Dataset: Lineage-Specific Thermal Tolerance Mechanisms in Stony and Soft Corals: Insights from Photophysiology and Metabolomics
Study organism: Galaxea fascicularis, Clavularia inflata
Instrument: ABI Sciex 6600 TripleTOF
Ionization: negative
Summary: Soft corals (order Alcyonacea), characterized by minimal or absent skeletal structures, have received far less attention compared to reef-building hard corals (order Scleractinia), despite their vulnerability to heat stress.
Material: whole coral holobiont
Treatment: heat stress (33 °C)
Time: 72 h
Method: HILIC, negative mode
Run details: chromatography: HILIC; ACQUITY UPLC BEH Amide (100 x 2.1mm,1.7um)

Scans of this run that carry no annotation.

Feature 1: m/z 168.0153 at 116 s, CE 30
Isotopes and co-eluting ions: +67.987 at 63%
[41.999(100)]

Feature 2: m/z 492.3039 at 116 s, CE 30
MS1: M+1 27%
[403.262(100), 267.272(13), 152.993(59), 140.012(9), 61.988(23), 59.016(9)]

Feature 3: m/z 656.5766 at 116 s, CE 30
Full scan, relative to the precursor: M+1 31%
[577.244(100), 492.321(54), 276.194(24), 59.014(47)]

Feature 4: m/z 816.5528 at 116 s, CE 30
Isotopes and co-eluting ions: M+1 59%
[816.557(10), 784.538(5), 766.562(3), 766.543(6), 764.539(3), 742.603(4), 742.540(100), 712.539(66), 103.003(19), 75.010(4)]

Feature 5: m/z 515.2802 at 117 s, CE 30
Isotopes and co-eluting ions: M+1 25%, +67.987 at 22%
[335.223(100), 317.209(14), 299.198(5), 273.222(37)]

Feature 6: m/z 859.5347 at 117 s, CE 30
[785.577(100), 784.560(4), 767.542(7), 740.525(4), 328.236(8), 327.233(10)]

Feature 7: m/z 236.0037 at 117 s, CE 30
[79.955(8), 61.988(100)]

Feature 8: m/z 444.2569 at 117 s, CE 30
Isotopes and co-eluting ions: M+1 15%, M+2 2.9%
[217.005(9), 61.989(100)]

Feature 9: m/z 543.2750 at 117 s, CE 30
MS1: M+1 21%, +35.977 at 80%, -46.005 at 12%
[516.297(14), 368.981(12), 316.996(11), 307.191(22), 307.171(16), 289.178(100), 273.183(20), 271.171(25), 253.097(89), 245.189(39), 227.176(9), 191.147(24), 161.136(24), 129.054(39), 127.040(7), 121.103(3), 113.060(13), 111.047(7), 59.011(18)]

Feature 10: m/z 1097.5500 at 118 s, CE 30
[1097.559(7), 1037.570(10), 1037.545(5), 1037.501(100), 726.536(16), 141.017(11)]

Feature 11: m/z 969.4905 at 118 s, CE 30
[966.464(4), 931.550(5), 909.628(4), 909.564(100), 909.472(4), 895.641(4), 740.518(7), 740.493(4), 699.337(3), 681.358(6), 673.338(15), 656.331(6), 655.338(23), 651.360(11), 633.356(21), 397.136(7), 379.118(12), 301.225(3), 275.208(5), 202.026(5), 201.022(7)]

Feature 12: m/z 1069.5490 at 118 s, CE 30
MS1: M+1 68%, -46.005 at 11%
[1069.867(1), 1069.564(100)]

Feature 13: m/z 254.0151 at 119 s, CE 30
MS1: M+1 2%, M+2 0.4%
[61.989(100)]

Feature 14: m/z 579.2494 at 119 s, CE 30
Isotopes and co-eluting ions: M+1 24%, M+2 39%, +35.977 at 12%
[432.237(54), 289.184(100), 253.091(62)]

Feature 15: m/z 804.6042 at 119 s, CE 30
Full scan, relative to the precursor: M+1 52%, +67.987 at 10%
[804.613(6), 730.577(100)]

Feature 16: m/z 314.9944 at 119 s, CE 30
[255.228(41), 236.959(39), 141.000(30), 122.973(70), 61.989(100), 59.016(52), 57.977(100)]

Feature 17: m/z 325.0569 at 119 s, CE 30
[211.064(48), 145.079(100), 61.989(65), 59.013(38)]

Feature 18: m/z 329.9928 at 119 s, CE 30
[196.023(37), 138.061(31), 61.989(100)]

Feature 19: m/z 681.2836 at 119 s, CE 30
[663.443(13), 577.250(100), 555.282(8), 301.215(47), 299.051(12), 61.993(7)]

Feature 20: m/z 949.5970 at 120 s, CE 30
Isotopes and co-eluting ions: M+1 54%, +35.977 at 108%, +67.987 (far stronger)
[949.604(41), 889.574(100), 867.521(66), 217.002(7)]

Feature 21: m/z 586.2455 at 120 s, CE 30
[586.252(14), 510.220(33), 510.191(50), 482.213(34), 421.273(15), 403.263(9), 394.313(6), 394.302(12), 394.282(18), 290.183(18), 289.182(13), 272.180(7), 271.175(16), 254.096(18), 253.097(31), 148.005(5), 119.034(5), 61.988(100)]

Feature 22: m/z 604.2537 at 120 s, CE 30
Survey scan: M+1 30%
[544.282(15), 420.160(4), 290.180(14), 254.095(9), 253.090(14), 61.988(100)]

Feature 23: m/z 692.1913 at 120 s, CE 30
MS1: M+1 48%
[618.430(6), 618.409(9), 607.181(48), 563.209(8), 531.166(100)]

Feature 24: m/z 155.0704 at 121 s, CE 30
[76.971(3), 59.015(100)]

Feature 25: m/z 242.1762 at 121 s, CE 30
[61.989(100)]

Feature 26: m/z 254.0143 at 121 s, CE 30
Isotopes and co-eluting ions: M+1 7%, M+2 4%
[61.989(100)]

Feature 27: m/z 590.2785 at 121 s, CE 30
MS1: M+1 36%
[590.275(100), 143.070(62), 61.989(84)]

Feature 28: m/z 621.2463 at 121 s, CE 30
[577.247(100), 547.382(4), 547.350(57), 546.348(11), 513.252(16), 328.235(43), 327.229(27), 284.240(17), 283.254(5), 283.238(6), 229.196(3), 218.100(5)]

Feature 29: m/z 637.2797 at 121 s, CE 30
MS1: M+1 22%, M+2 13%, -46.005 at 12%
[637.274(64), 619.015(5), 577.264(14), 577.242(5), 557.237(19), 557.211(5), 555.289(100), 464.332(25), 464.314(78), 381.027(13), 307.006(5)]

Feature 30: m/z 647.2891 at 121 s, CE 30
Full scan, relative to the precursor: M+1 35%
[577.240(100), 464.319(22), 122.976(23), 103.002(53), 75.008(68)]

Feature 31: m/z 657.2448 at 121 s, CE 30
[657.247(14), 577.289(5), 577.247(100), 513.223(9)]

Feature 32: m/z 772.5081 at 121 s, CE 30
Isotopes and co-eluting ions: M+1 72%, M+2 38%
[772.513(100), 712.566(4), 712.539(19), 657.506(5), 657.480(20), 325.192(7), 293.176(2)]

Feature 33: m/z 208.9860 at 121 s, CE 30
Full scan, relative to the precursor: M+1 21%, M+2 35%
[159.001(14), 142.998(100), 124.014(62), 43.019(15)]

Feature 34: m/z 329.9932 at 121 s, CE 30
[172.002(64), 156.985(47), 79.961(43), 61.989(100), 59.014(40)]

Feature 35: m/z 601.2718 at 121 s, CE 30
[601.272(16), 557.245(62), 557.226(29), 539.221(11), 521.297(35), 305.176(100), 301.021(9), 293.077(21), 287.168(57), 253.091(57), 243.172(9), 205.161(11), 119.037(4), 75.012(4), 75.006(4), 61.987(8), 59.016(6)]

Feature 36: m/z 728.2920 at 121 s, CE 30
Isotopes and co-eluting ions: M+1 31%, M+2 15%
[555.283(100)]

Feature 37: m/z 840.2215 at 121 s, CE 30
[780.595(16), 780.559(46), 778.552(3), 766.573(17), 766.543(68), 765.539(4), 721.469(3), 667.208(100), 607.264(4), 607.188(48), 555.276(4), 531.175(11), 303.233(3), 157.989(3)]

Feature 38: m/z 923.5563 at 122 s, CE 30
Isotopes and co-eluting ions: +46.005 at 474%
[923.563(11), 750.544(100)]

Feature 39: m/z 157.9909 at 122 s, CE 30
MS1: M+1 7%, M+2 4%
[157.993(65), 94.030(71), 79.957(100), 61.989(8)]

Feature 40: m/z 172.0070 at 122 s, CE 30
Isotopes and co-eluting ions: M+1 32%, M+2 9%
[79.957(100)]

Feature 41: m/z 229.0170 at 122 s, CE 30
[169.009(34), 112.987(77), 99.011(98), 87.007(98), 84.996(55), 83.014(12), 71.015(100), 69.038(11), 59.016(51), 41.006(17)]

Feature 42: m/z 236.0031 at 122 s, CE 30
[61.989(100)]

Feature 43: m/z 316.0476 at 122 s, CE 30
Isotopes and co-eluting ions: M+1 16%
[256.240(5), 242.009(10), 212.001(5), 172.008(100), 157.992(54), 99.008(7), 79.959(62), 61.989(16), 57.977(5), 44.997(4)]

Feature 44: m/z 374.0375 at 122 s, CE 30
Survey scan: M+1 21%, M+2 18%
[320.081(20), 201.025(100), 172.005(4), 157.043(27), 156.072(11), 59.014(81)]

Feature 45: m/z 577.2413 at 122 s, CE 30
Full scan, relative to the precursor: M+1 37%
[577.249(100), 517.211(7), 513.240(26), 486.219(19), 346.999(11), 339.076(74), 253.092(18), 243.170(22), 61.988(5)]

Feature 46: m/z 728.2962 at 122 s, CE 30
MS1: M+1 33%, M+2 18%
[555.283(100)]

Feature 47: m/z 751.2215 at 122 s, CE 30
[677.526(29), 607.188(85), 607.151(25), 577.264(8), 563.210(16), 555.259(8), 531.171(56), 465.340(7), 465.309(35), 464.317(64), 345.025(16), 331.267(15), 304.238(80), 303.227(100), 227.211(13)]

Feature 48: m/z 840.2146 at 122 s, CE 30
[780.601(5), 780.551(36), 780.184(11), 766.587(8), 766.543(34), 766.517(3), 751.555(12), 667.202(100), 607.178(35), 607.156(4), 531.166(4), 303.229(4), 157.990(7)]

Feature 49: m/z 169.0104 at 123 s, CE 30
[96.965(29), 61.993(47), 40.020(100)]

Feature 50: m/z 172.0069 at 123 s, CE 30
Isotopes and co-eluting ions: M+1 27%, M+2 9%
[79.957(100)]

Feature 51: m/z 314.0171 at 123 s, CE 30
[172.004(11), 141.015(27), 122.978(15), 79.956(14), 61.990(14), 59.014(100)]
